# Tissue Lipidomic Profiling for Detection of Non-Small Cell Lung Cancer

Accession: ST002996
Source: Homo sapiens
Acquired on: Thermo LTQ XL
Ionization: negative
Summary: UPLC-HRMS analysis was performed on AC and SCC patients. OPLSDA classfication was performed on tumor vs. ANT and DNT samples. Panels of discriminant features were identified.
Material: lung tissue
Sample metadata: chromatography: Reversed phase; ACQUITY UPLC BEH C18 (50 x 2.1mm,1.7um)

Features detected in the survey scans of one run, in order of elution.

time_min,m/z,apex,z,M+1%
0.69,333.1344,2.8e5,-,-
0.69,644.0105,2.8e5,-,-
0.69,309.2066,2.5e5,-,-
0.69,222.0486,2.1e5,-,-
0.69,633.3136,2.1e5,-,-
0.69,166.5160,1.9e5,-,-
0.72,447.0618,2.4e5,-,-
0.72,726.1026,2.1e5,-,-
0.72,252.0249,2.0e5,-,-
0.72,260.9978,1.9e5,-,-
0.72,285.2066,1.5e5,-,-
0.72,272.0899,1.5e5,-,-
0.72,297.1522,1.2e5,-,-
0.76,311.2222,3.2e5,-,-
0.76,687.2753,3.1e5,-,-
0.76,643.2873,2.5e5,-,-
0.76,505.2556,2.5e5,-,-
0.76,612.9564,2.4e5,-,-
0.76,239.1643,2.1e5,-,-
0.76,247.1697,1.9e5,-,-
0.76,429.3002,1.4e5,-,-
0.79,520.2669,4.2e5,1,30
0.79,334.1654,3.9e5,-,-
0.79,207.9983,3.3e5,-,-
0.79,343.2270,2.7e5,-,-
0.79,241.1801,2.7e5,-,-
0.79,271.2272,2.3e5,-,-
0.79,227.2005,1.3e5,-,-
0.79,221.0112,1.3e5,-,-
0.79,310.0983,1.2e5,-,-
0.79,322.0439,9.7e4,-,-
0.82,621.3041,5.4e5,-,-
0.82,249.1489,5.0e5,-,-
0.82,481.2560,4.5e5,1,25
0.82,136.8616,4.1e5,-,-
0.82,297.2427,3.9e5,-,-
0.82,441.2520,2.6e5,-,-
0.82,575.2595,2.5e5,-,-
0.82,368.2566,2.4e5,-,-
0.82,578.3012,2.3e5,-,-
0.82,460.3273,2.2e5,-,-
0.82,506.3325,2.1e5,-,-
0.82,613.3358,2.0e5,-,-
0.82,386.2365,1.9e5,-,-
0.82,570.2817,1.8e5,-,-
0.82,582.3399,1.3e5,-,-
0.82,574.3201,1.3e5,-,-
0.82,645.3033,1.3e5,-,-
0.82,625.3829,1.1e5,-,-
0.82,303.2323,1.0e5,-,-
0.82,378.2858,9.2e4,-,-
0.82,367.2634,8.3e4,-,-
0.86,568.2657,4.7e5,1,38
0.86,544.2663,4.6e5,1,34
0.86,267.1960,4.3e5,-,-
0.86,496.3035,3.3e5,1,22
0.86,580.9500,2.8e5,-,-
0.86,279.2321,2.6e5,-,-
0.86,358.0580,2.5e5,-,-
0.86,486.3427,2.1e5,-,-
0.86,313.2379,2.0e5,-,-
0.86,656.3173,1.9e5,-,-
0.86,632.3558,1.8e5,-,-
0.86,282.0388,1.8e5,-,-
0.86,221.1535,1.6e5,-,-
0.86,253.2166,1.4e5,-,-
0.86,345.2429,8.6e4,-,-
0.86,225.0982,8.0e4,-,-
0.89,608.3557,4.0e5,-,-
0.89,632.3173,3.8e5,-,-
0.89,528.2711,3.5e5,-,-
0.89,396.2915,2.9e5,-,-
0.89,439.1151,2.5e5,-,-
0.89,437.1184,2.4e5,-,-
0.89,647.3186,2.4e5,-,-
0.89,488.2856,2.2e5,-,-
0.89,639.2757,2.2e5,-,-
0.89,293.2113,2.1e5,-,-
0.89,723.3873,2.1e5,-,-
0.89,614.3448,2.1e5,-,-
0.89,405.1357,1.9e5,-,-
0.89,556.2977,1.5e5,-,-
0.89,170.8319,1.5e5,-,-
0.89,584.2381,1.3e5,-,-
0.89,349.2049,1.2e5,-,-
0.89,168.8349,1.2e5,-,-
0.89,352.2617,9.1e4,-,-
0.93,362.2364,5.1e5,-,-
0.93,283.1696,3.0e5,-,-
0.93,284.2224,2.1e5,-,-
0.93,243.1956,1.7e5,-,-
0.93,347.2585,1.3e5,-,-
0.93,778.9413,1.2e5,-,-
0.93,413.2540,1.2e5,-,-
0.93,479.3367,1.1e5,-,-
0.93,498.3192,1.0e5,-,-
0.93,138.8586,9.7e4,-,-
0.93,469.3143,9.0e4,-,-
0.93,339.2534,8.5e4,-,-
0.96,590.3457,5.3e5,1,44
0.96,551.2594,4.5e5,-,-
0.96,526.3137,3.6e5,-,-
0.96,577.2751,3.2e5,-,-
0.96,365.2689,3.0e5,-,-
0.96,669.4657,2.5e5,-,-
0.96,785.4092,2.1e5,-,-
0.96,512.3186,2.0e5,-,-
0.96,333.2198,1.7e5,-,-
0.96,481.3525,1.5e5,-,-
0.96,464.3458,1.3e5,-,-
0.96,301.2378,1.3e5,-,-
0.96,188.0915,1.2e5,-,-
0.96,400.3422,1.1e5,-,-
0.96,236.1044,1.0e5,-,-
0.96,534.2679,9.8e4,-,-
0.96,287.2220,9.7e4,-,-
0.96,556.3808,8.0e4,-,-
0.99,269.2116,4.0e5,-,-
0.99,425.2571,4.0e5,-,-
0.99,278.0672,3.9e5,-,-
0.99,616.3181,3.3e5,1,48
0.99,144.1015,2.4e5,-,-
0.99,488.3583,1.9e5,-,-
0.99,469.2828,1.8e5,-,-
0.99,623.3192,1.5e5,-,-
0.99,283.1096,1.5e5,-,-
0.99,466.3609,1.5e5,-,-
0.99,842.4730,1.4e5,-,-
0.99,503.2616,1.2e5,-,-
0.99,570.3606,1.0e5,-,-
0.99,415.2303,9.2e4,-,-
0.99,289.0323,8.5e4,-,-
1.03,281.2477,5.3e5,-,-
1.03,391.2246,5.0e5,-,-
1.03,470.3474,4.0e5,-,-
1.03,532.2970,3.7e5,1,18
1.03,616.3606,2.8e5,-,-
1.03,423.2509,2.5e5,-,-
1.03,299.2585,2.3e5,-,-
1.03,435.2509,1.5e5,-,-
1.03,370.2956,1.3e5,-,-
1.06,624.2912,4.6e5,1,17
1.06,653.4046,4.1e5,1,45
1.06,535.3031,4.1e5,1,32
1.06,627.3620,1.9e5,-,-
1.06,116.0238,1.5e5,-,-
1.06,422.2670,1.3e5,-,-
1.06,641.3779,1.3e5,-,-
1.06,592.3005,1.1e5,-,-
1.06,542.2939,1.1e5,-,-
1.06,441.2824,9.9e4,-,-
1.06,514.3739,9.9e4,-,-
1.10,506.3228,4.1e5,-,-
1.10,520.2649,4.1e5,-,-
1.10,239.0154,3.7e5,-,-
1.10,701.4252,3.0e5,-,-
1.10,1061.6778,2.8e5,1,61
1.10,635.3425,2.8e5,-,-
1.10,483.3678,2.8e5,-,-
1.10,540.2865,2.3e5,-,-
1.10,640.3460,2.2e5,-,-
1.10,614.3292,2.2e5,-,-
1.10,634.3334,2.0e5,-,-
1.10,342.2640,2.0e5,-,-
1.10,417.2403,1.9e5,-,-
1.10,556.3169,1.1e5,-,-
1.10,135.0832,1.0e5,-,-
1.10,654.3099,1.0e5,-,-
1.10,130.9820,9.8e4,-,-
1.13,497.2872,4.9e5,1,32
1.13,544.3629,2.9e5,1,37
1.13,257.2114,2.0e5,-,-
1.13,321.2428,1.5e5,-,-
1.13,562.2536,1.2e5,-,-
1.13,506.2853,9.0e4,-,-
1.13,142.0395,8.7e4,-,-
1.13,457.3527,8.4e4,-,-
1.13,384.2762,7.8e4,-,-
1.13,204.9558,6.0e4,-,-
1.16,546.2805,3.8e5,1,27
1.16,746.9359,1.7e5,-,-
1.16,368.2799,9.4e4,-,-
1.16,169.0857,6.8e4,-,-
1.20,667.3068,4.1e5,1,35
1.20,598.3349,3.2e5,-,-
1.20,375.2298,2.9e5,-,-
1.20,1094.6510,2.8e5,-,-
1.20,792.9407,2.2e5,-,-
1.20,624.3499,1.7e5,-,-
1.20,395.2563,9.0e4,-,-
1.20,150.0545,7.2e4,-,-
1.20,149.0455,6.8e4,-,-
1.20,114.0180,5.8e4,-,-
1.20,218.0098,4.9e4,-,-
1.23,505.2762,3.4e5,-,-
1.23,409.2718,2.6e5,-,-
1.23,873.5741,2.4e5,-,-
1.23,416.3736,2.3e5,-,-
1.23,504.2698,2.1e5,-,-
1.23,550.3140,2.1e5,-,-
